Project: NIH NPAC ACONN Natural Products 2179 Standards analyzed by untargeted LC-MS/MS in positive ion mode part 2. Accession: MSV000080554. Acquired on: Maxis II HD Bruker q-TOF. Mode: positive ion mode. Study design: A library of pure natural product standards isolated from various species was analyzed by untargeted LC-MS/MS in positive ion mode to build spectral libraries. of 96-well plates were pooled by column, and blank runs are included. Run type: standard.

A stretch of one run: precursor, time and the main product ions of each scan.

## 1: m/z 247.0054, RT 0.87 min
97.0034 5
109.9731 6
118.9021 4
125.0025 16
140.9954 17
143.0109 40
143.9835 26
145.0127 3
153.8932 23
159.0074 100
168.9174 21
168.9909 33
171.9040 29
171.9749 5
185.0057 3
186.9287 45
187.0004 57
189.0074 4
189.9139 10
204.9346 4

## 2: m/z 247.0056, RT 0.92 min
90.9031 17
108.9130 6
109.9776 6
118.9076 5
125.0005 31
125.9716 9
126.9243 7
140.9968 25
143.0105 75
143.9844 33
153.8944 28
158.0248 5
159.0070 93
166.9977 9
168.9159 27
168.9911 34
171.9040 43
171.9760 6
186.9289 72
187.0009 100
189.9169 18
204.9387 12

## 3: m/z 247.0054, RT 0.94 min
79.0001 6
90.9026 10
99.0023 10
108.9134 7
118.9109 6
124.9981 16
125.9715 9
126.9260 5
140.9989 22
143.0122 59
143.9821 31
153.8955 11
159.0070 100
168.9172 30
168.9922 35
171.9046 25
171.9753 5
186.9273 36
187.0020 74
187.0890 4
189.9160 14
204.9309 5

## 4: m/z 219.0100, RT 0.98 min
80.9924 4
85.0601 7
94.9830 4
97.0081 20
99.0033 11
122.9870 4
125.9728 8
126.9702 8
129.0058 4
140.9960 8
141.9839 11
143.9297 15
143.9630 5
143.9819 24
145.9778 7
158.9539 14
159.0063 100
160.0139 6
161.0023 7
161.9946 13
196.9596 5
219.0127 24

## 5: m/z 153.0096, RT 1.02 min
78.9957 15
79.0177 19
88.9917 17
97.0068 100
100.0072 4
100.9923 6
101.0137 10
104.9757 3
104.9945 11
106.9763 7
108.9900 15
110.0206 21
118.0170 4
119.9345 3
122.9685 5
123.0081 11
132.0134 5
139.0010 4
140.9602 7
140.9818 30
141.0153 35
141.9898 10

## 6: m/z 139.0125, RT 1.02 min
69.9885 4
78.9962 33
79.0198 20
82.9855 4
88.9971 6
92.0589 7
94.9719 6
95.0088 4
95.9904 4
97.0083 100
101.9892 4
104.9592 10
105.9660 4
106.0121 5
108.9898 3
110.0134 4
111.9992 3
115.0177 14
116.0090 5
120.9880 6
122.9682 13
125.9543 6

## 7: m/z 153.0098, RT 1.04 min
78.9964 21
79.0199 14
90.9795 6
97.0073 100
100.9962 7
101.0106 9
104.9810 5
104.9950 12
108.9866 5
109.0124 9
110.0187 29
118.0165 15
121.9965 4
122.9646 4
123.0077 18
125.9909 4
127.0004 5
139.0005 18
140.9779 27
141.0149 13
141.9843 9
150.9636 5

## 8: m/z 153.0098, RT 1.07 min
72.9365 5
78.9958 30
85.9896 4
88.9539 3
88.9931 11
96.9765 4
97.0075 100
101.0128 6
104.9953 24
106.9728 4
110.0182 17
122.9678 3
123.0061 23
124.9847 4
126.0570 5
128.0146 4
132.0136 5
139.0010 13
140.9800 38
141.0149 19
141.9899 9
142.9945 9

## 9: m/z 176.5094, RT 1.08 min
76.9969 5
86.0026 26
86.9937 9
95.0088 100
96.0013 18
97.0032 4
104.0138 48
105.0140 5
107.0004 4
116.0056 37
117.0001 4
117.9999 4
125.0107 12
146.0071 16

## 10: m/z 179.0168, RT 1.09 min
79.0185 7
90.9478 8
97.0055 12
99.0027 12
101.0032 79
104.0148 6
107.9821 5
110.0079 16
118.9474 5
119.0121 11
124.9642 6
134.9579 5
136.9366 5
140.0119 42
142.9749 37
143.9832 9
144.9846 4
150.9524 5
152.9653 10
158.0030 6
159.0075 100
174.9852 15

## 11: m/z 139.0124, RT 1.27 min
76.9648 3
78.9971 13
79.0199 14
86.9866 5
88.0078 6
88.9904 19
95.9981 5
96.0182 4
97.0074 100
98.0017 7
99.0128 7
100.0007 4
101.0048 4
101.9925 5
104.9585 17
109.0035 5
110.0140 7
110.1457 5
118.0133 8
122.9691 11
125.9723 8
126.9989 6

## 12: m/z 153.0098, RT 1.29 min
78.9965 53
88.9967 5
90.9478 14
90.9830 5
94.9712 5
97.0073 100
100.0061 5
100.9445 4
101.0118 11
104.9954 8
108.9891 8
109.0113 4
110.0168 11
118.0134 5
120.9901 4
123.0058 25
124.9850 6
127.0031 4
138.9987 13
140.9792 17
141.0150 31
141.9920 8

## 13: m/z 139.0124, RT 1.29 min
72.9875 4
75.9741 3
76.9631 6
78.9970 23
79.0213 6
87.9982 4
90.9767 8
91.9238 5
97.0069 100
99.0021 5
100.9929 4
101.9919 3
104.0071 4
104.9583 8
108.9889 10
109.0118 8
111.0222 4
118.9985 4
122.9695 3
124.9581 4

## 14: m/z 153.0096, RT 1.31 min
78.9967 37
90.9782 9
97.0071 100
101.0123 7
104.9946 10
106.9784 6
108.9855 4
109.0105 20
110.0205 10
111.9009 4
115.0167 8
118.0179 14
119.9120 3
122.9650 5
123.0067 12
125.0030 6
127.0002 10
132.0114 4
138.9975 4
140.9787 21
141.0152 20
141.9877 9

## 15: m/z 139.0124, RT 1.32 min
78.9751 3
78.9959 16
79.0211 9
86.9792 3
87.9885 4
88.9920 7
95.0157 4
96.9841 4
97.0075 100
108.9266 3
110.0119 3
118.0155 7
122.9660 7

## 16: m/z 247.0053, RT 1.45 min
80.9924 3
87.9031 3
90.9020 9
108.9153 3
125.0024 39
125.9694 7
138.9917 4
140.9971 30
143.0111 70
143.9826 32
153.8946 47
159.0059 100
163.0205 3
166.9940 6
168.9165 22
168.9908 20
171.9053 41
185.0096 6
186.9279 52
187.0024 52
188.0103 5
189.9105 11

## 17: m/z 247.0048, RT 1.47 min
90.9027 28
97.0050 18
99.0020 8
125.0011 52
125.9773 8
126.9276 8
131.0921 9
140.9588 7
140.9964 33
143.0109 76
143.9832 67
153.8948 33
158.9786 7
159.0056 100
166.9999 8
168.9168 41
168.9910 50
171.9034 48
171.9813 10
173.9012 9
186.9281 74
187.0011 60

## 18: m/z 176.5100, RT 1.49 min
76.9980 6
86.0025 28
86.9924 8
95.0089 100
95.9993 13
104.0137 42
105.0146 4
116.0053 21
125.0106 10
146.0066 11

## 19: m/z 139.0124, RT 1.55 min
72.9585 3
76.9613 3
78.9962 40
88.9899 10
90.9807 4
91.9516 4
95.0073 5
97.0074 100
99.0070 7
101.9895 5
104.9597 15
105.9614 3
108.9873 4
110.0098 9
115.0155 5
116.1547 5
118.0160 8
120.9905 13
121.9946 5
122.9688 17
123.9799 8

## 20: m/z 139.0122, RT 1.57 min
76.9596 4
78.9956 37
79.0187 7
86.0064 4
86.9926 11
87.9934 3
88.9910 9
93.9927 5
94.9744 5
95.0100 7
96.0000 7
97.0077 100
98.0123 6
99.0074 10
104.0138 9
104.9539 6
109.0096 4
118.0150 5
120.9908 6
122.9683 12
123.9754 7

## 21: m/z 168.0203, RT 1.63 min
78.0179 19
79.0082 15
86.8946 10
91.9854 17
92.9931 33
96.0272 9
100.0014 92
101.0058 40
101.9623 9
101.9979 57
102.9725 17
107.9496 8
108.0170 100
109.0059 80
111.0053 30
117.0237 8
129.0190 11
134.9555 9
138.0183 48
138.9912 25
139.9959 9
151.9983 15

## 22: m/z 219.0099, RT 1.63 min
79.0236 10
105.0442 4
117.0144 4
122.9838 6
125.9680 8
129.9306 3
134.9590 7
140.9948 20
143.9299 8
143.9834 37
158.9541 11
159.0069 100
200.9980 10

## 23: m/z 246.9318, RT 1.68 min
79.0202 5
90.9039 22
96.9980 7
105.0348 5
108.9107 5
125.0009 21
140.9966 13
141.0147 6
143.0118 44
143.9836 31
153.8945 34
157.0111 5
159.0077 100
168.9169 32
168.9917 29
169.9204 6
171.9044 59
171.9694 11
186.9269 74
187.0005 67
189.9167 11
204.9362 5

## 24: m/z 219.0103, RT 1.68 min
95.0867 4
97.0087 16
98.9980 5
120.9830 12
122.9771 8
125.9733 5
132.9917 5
134.9491 6
140.9714 4
140.9933 8
142.0750 6
143.9321 19
143.9819 72
152.9650 4
158.9551 24
159.0067 100
159.0365 6
178.0849 5
179.0889 5
200.9978 4
201.0752 5
219.0107 13

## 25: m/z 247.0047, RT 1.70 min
90.9019 16
108.9134 7
125.0009 30
125.9716 6
140.9936 14
141.0145 5
142.9695 5
143.0116 33
143.9858 31
151.9453 4
153.8926 23
157.0131 9
159.0075 100
160.0053 4
168.9185 23
168.9901 36
171.9051 41
186.9264 51
187.0010 59
189.9151 9
204.9234 7
204.9385 6

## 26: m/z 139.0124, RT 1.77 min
78.9950 26
79.0192 13
79.0640 4
86.0037 5
88.9776 5
88.9888 7
90.9807 16
93.9919 5
96.0062 5
96.9015 3
97.0074 100
105.0054 4
108.9903 5
109.0123 11
109.9999 3
111.0045 3
111.0233 3
118.0181 4
122.9650 9
123.0040 7
123.9790 3
125.9737 5

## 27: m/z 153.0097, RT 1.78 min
78.9950 42
79.0203 7
88.9911 8
90.9790 6
97.0071 100
101.0126 29
104.9562 7
104.9929 20
106.9729 9
110.0197 18
116.9982 6
118.0154 15
120.0233 9
122.9706 12
123.0071 8
132.0161 10
139.0013 14
140.9791 28
141.0172 17
141.9856 12
142.9949 10
143.9652 5

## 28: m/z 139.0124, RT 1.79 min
76.9686 5
78.9949 35
79.0170 5
88.9664 5
88.9998 6
95.0093 11
96.0025 13
96.9725 5
97.0077 100
97.9964 6
98.9859 4
101.9937 10
102.9818 4
104.0134 6
104.9610 13
106.0098 4
109.0100 6
118.0161 5
119.0091 5
120.9914 7
122.9675 10
123.9770 5

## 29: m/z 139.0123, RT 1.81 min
78.9965 18
79.0246 5
88.9927 4
97.0075 100
104.9617 4
108.9925 3
109.0140 7
110.0013 4
122.9695 4
123.9761 4

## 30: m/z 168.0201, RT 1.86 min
79.0045 11
88.0077 21
90.9507 6
91.9851 19
92.9935 24
100.0005 75
100.9903 35
101.9680 7
101.9986 100
102.9690 17
105.0180 5
108.0159 63
109.0077 42
110.0086 22
111.0030 10
120.9812 15
131.0060 10
134.9574 5
136.9378 6
137.0108 14
138.0189 47
138.9898 14

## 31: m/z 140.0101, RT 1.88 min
78.9971 70
80.9928 26
89.9960 12
90.9880 14
91.0109 8
96.9901 18
97.0072 100
98.0295 12
99.0042 67
106.0126 12
109.9408 11
110.0080 17
110.9852 12
117.0261 12
118.9918 7
120.9588 21
120.9891 8
122.9695 8
124.9638 40
125.9732 22
135.9447 9
138.0321 10

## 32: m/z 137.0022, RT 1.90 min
77.9663 4
77.9870 17
78.0126 5
78.9801 7
79.0203 3
86.0028 21
86.9644 5
86.9929 41
88.0004 14
95.0089 100
95.9982 82
97.0032 10
104.0144 45
107.0014 4
108.0128 6
116.0053 27
125.0100 8

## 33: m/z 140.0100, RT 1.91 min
78.9959 15
80.9941 6
88.9929 14
97.0071 100
98.0031 8
99.0016 36
104.9604 14
105.9582 5
106.9931 8
107.9683 5
108.0778 5
109.9773 4
110.0096 13
119.0148 9
120.9890 5
122.9732 20
124.9618 5
124.9995 13

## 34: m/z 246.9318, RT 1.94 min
90.9026 26
97.0049 5
105.0423 8
108.9132 19
111.9933 6
125.0019 22
125.9720 6
127.9884 6
140.9958 18
142.9754 5
143.0108 38
143.9823 21
144.0136 5
152.8877 6
153.8941 46
159.0071 100
168.9156 43
168.9877 18
171.9051 63
186.9286 80
187.0033 66
189.9150 20

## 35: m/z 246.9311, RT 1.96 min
79.0217 5
90.9047 8
105.0491 4
108.9147 6
123.0085 5
125.0002 25
126.9221 5
140.9964 12
143.0113 47
143.9856 27
153.8939 34
157.0109 4
159.0064 100
168.9180 21
168.9917 24
171.9036 54
186.9265 75
186.9995 33
189.9152 10
204.9377 10

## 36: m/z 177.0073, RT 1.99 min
76.9974 6
77.9896 7
86.0035 25
86.9948 13
87.9959 4
91.0550 6
95.0086 100
96.0062 33
97.0043 13
99.0054 4
104.0141 59
105.0120 11
108.9944 8
116.0061 23
117.0024 14
118.0007 8
125.0110 13
126.0086 14
137.0017 4
146.0089 8
147.0050 9
174.9891 5

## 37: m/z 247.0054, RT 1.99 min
90.9011 16
90.9791 5
97.0070 6
99.0054 7
108.9158 10
109.9784 11
118.9094 8
125.0020 36
125.9685 5
125.9901 6
140.9940 16
143.0132 31
143.9833 42
153.8940 24
159.0069 98
168.9183 68
168.9915 39
171.9038 81
186.9284 100
187.0012 57
189.9152 18
199.0452 4

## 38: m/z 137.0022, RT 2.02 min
69.9960 4
76.9952 4
77.9873 26
86.0042 18
86.9927 100
95.0091 60
95.9991 72
104.0138 45
107.0004 6
109.0103 4
116.0062 14
120.9648 4

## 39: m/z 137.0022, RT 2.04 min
77.9880 27
82.9973 4
86.0031 19
86.9930 45
87.9950 4
90.0026 3
95.0082 100
95.9990 60
97.0015 4
99.0081 4
104.0149 29
105.0153 5
116.0036 16
125.0128 8

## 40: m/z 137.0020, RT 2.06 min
71.0080 5
76.9973 6
77.9853 17
78.9897 9
79.0178 4
86.0044 19
86.9932 94
95.0086 100
95.9981 97
97.0052 5
99.0010 7
102.9527 10
104.0133 48
107.0021 6
108.0093 8
115.9756 4
116.0053 18
125.0097 15

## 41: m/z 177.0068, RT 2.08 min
76.9982 7
79.0210 3
86.0027 24
86.9986 11
87.9983 4
91.0541 6
95.0088 100
96.0065 26
97.0030 7
104.0136 41
105.0116 17
108.9930 4
116.0046 12
117.0045 7
118.0000 7
126.0084 8
147.0047 5
174.9897 3

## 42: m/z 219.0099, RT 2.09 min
92.9739 5
95.0463 6
99.0039 16
109.9678 5
110.9514 9
116.8978 4
122.9858 5
125.9722 18
131.0300 5
134.0963 4
140.9971 19
143.9835 58
157.0091 8
158.9532 7
159.0074 100
161.0066 4
161.9945 7
170.0382 7
170.9865 6
182.0363 5
207.1408 4
219.0114 29

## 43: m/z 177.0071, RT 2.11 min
76.9978 7
77.9868 4
79.0199 5
86.0033 35
86.9954 18
88.0000 4
95.0088 100
96.0070 37
97.0040 10
104.0143 55
105.0123 21
108.9966 8
116.0042 25
117.0040 14
117.9955 4
118.9975 4
125.0111 15
126.0097 9
137.0025 4
146.0070 6
147.0058 8
174.9847 8

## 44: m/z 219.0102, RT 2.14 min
97.0073 6
99.0044 21
104.0119 4
115.0219 4
125.9740 8
134.9568 8
135.0033 3
137.0517 5
140.9973 22
143.9827 46
145.9787 6
150.9562 4
152.0640 3
152.9876 4
154.9480 4
157.0117 9
158.9553 23
159.0070 100
168.9442 3
196.9389 4
200.9986 8
219.0108 11

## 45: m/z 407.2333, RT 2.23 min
91.0546 6
93.0706 3
103.0555 9
105.0450 4
108.0816 10
120.0557 2
120.0806 14
121.0648 43
122.0662 3
122.0987 2
130.0685 3
146.0881 2
159.0884 2
168.1039 6
213.1388 3
225.1398 2
227.1479 6
239.1492 2
269.1586 4
287.1772 19
288.1618 10
407.2349 100

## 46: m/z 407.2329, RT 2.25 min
91.0543 6
93.0700 11
95.0438 5
103.0566 12
105.0433 5
108.0821 9
109.0673 2
109.0844 3
120.0810 11
121.0647 50
145.0786 4
147.0900 2
168.1041 11
213.1372 2
225.1366 3
227.1550 9
228.1542 2
239.1541 2
249.1322 2
287.1760 23
288.1644 10
407.2343 100

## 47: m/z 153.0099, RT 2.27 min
76.9672 6
78.9955 30
79.0197 12
90.9780 12
91.9493 5
97.0064 100
99.0122 8
101.0131 13
104.9956 19
108.9893 8
109.0114 21
110.0180 16
115.0192 6
118.0171 16
120.9872 7
123.0079 31
124.9854 6
125.0039 8
138.9957 8
140.9805 32
141.0156 35
141.9844 16

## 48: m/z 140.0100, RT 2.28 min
78.9971 32
80.9925 21
88.9875 17
89.9912 19
93.9839 9
94.1070 8
94.9759 8
95.9925 10
96.9736 8
97.0086 100
99.0038 79
101.9938 11
107.9437 15
108.9671 6
108.9966 8
122.9690 7
124.9643 42
124.9899 12
125.0007 13
125.9605 7
134.9710 4
136.9187 5

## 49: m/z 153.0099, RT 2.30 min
74.9305 7
78.9958 32
90.9468 4
90.9767 4
90.9990 7
96.9683 4
97.0068 100
100.0031 4
100.9952 7
101.0138 13
104.9941 15
108.9893 7
109.0101 9
110.0191 13
118.0154 10
123.0088 28
138.9628 4
139.0007 8
140.9812 34
141.0161 23
141.9894 23
142.9931 7

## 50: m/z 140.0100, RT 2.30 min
78.9567 11
78.9956 37
79.0187 27
80.9845 14
90.9854 26
92.9784 7
93.9658 7
97.0062 100
98.0212 11
99.0030 97
105.9664 19
109.9579 11
110.0099 14
117.0115 19
122.9885 10
124.9643 25
126.9970 10
127.9696 13
127.9896 9

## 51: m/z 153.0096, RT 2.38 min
74.9330 5
78.9960 37
79.0212 8
88.0020 6
88.9630 8
88.9924 7
90.9448 7
97.0071 100
100.9006 4
101.0112 10
104.9553 4
104.9947 12
109.0099 4
110.0211 16
111.0180 4
114.0041 4
118.0184 11
138.9992 7
140.9808 51
141.0155 13
141.9853 6
150.9675 4

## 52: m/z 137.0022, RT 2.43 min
73.9810 3
76.9982 6
77.9865 12
86.0023 17
86.9924 51
87.9295 4
87.9979 6
95.0092 100
95.0974 4
95.9991 82
97.0023 12
104.0129 65
107.9895 6
108.0126 5
109.9857 7
116.0055 24
118.9471 4
125.0086 6

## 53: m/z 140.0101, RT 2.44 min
78.9948 47
80.9882 32
81.0186 17
88.9870 11
90.9921 14
95.0032 13
96.9646 16
97.0104 64
99.0021 100
101.9947 16
104.9921 11
107.9454 20
110.0066 13
110.9516 15
117.0129 13
118.9949 24
122.9838 15
124.9623 49
124.9996 17
125.9574 14
126.9795 17
134.9604 11

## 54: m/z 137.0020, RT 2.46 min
70.9779 4
77.9871 27
78.0127 4
78.9905 6
86.0028 25
86.9918 72
87.9916 5
95.0087 100
95.9977 82
97.0004 5
104.0135 42
106.9968 9
108.0093 5
108.9963 4
109.9902 3
116.0058 23
120.9620 4
125.0127 6

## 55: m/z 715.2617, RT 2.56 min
79.0204 100
95.0482 10
121.0627 17
228.1000 10
255.1342 9
343.1334 13
359.1230 17
361.1468 10
387.1189 13
405.1339 28
414.3434 12
423.1455 17
435.1450 19
441.1602 10
451.1387 25
453.1572 24
463.1599 10
469.1530 12
471.1632 29
489.1737 34
553.2048 16
571.2285 15

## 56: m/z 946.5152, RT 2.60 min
85.0271 9
114.0905 3
129.0541 5
147.1176 4
157.1012 5
253.1954 8
850.4874 5
851.4996 3
868.5063 100
869.5110 64
870.5134 20

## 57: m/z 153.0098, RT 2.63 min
78.9957 38
80.0000 6
88.9635 5
90.9793 11
97.0072 100
100.0265 9
101.0135 28
104.9952 14
106.9734 7
108.9878 8
109.0110 7
110.0174 30
118.0155 12
122.9673 6
123.0087 20
125.0255 6
133.0139 12
137.9231 8
138.9997 13
140.9781 24
141.0164 50
141.9860 12

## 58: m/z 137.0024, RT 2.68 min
70.9776 3
76.9983 17
77.9858 41
78.0290 4
86.0021 24
86.9930 100
87.9269 5
87.9962 8
94.9770 4
95.0099 86
95.9975 68
97.0002 11
103.0399 3
104.0146 47
105.0031 4
106.0100 4
107.9909 3
116.0060 21
125.0116 11

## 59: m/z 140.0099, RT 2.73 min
78.9963 22
80.9918 10
89.0027 5
93.9763 10
95.9796 8
97.0076 100
98.8617 9
99.0024 77
107.9623 5
108.9406 4
110.9788 8
117.0112 5
120.9837 15
122.9501 5
124.9665 23
124.9869 8
125.9690 5
132.9986 7

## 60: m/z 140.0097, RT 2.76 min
78.9946 10
80.9924 52
93.9757 14
95.0082 14
97.0085 100
99.0036 86
101.9924 36
104.9562 18
107.9638 12
110.0109 12
110.9885 11
122.9872 9
123.0222 10
124.9645 26
125.9566 12
129.9667 12

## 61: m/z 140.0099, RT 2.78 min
76.9551 12
78.9957 14
79.0220 12
80.9915 34
86.9920 17
89.9742 20
95.0082 14
97.0086 100
97.9941 14
98.9772 16
99.0033 91
104.9549 10
106.9541 27
117.0164 11
120.9873 10
122.9684 30
124.9587 17
124.9903 14
125.9728 27

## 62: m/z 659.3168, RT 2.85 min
183.1169 64
195.1181 42
197.1325 47
209.1334 48
211.1443 55
224.0555 44
225.1660 49
237.1635 81
251.1820 69
252.0515 62
252.1845 71
253.1949 63
278.0663 52
283.2086 71
458.2341 45
486.2248 78
503.2532 53
504.2390 82
521.2696 100
522.2576 73
539.2766 78
659.3252 91

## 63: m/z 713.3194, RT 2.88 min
79.0203 100
145.1020 11
171.1187 17
209.1313 13
245.1271 14
291.1392 14
309.1475 14
333.1848 11
337.1807 12
351.1991 24
361.1769 31
369.2076 11
375.1991 21
379.1905 46
393.2078 21
397.2020 39
403.1940 27
415.2139 17
421.2020 87
439.2117 66
440.2158 20
457.2230 37
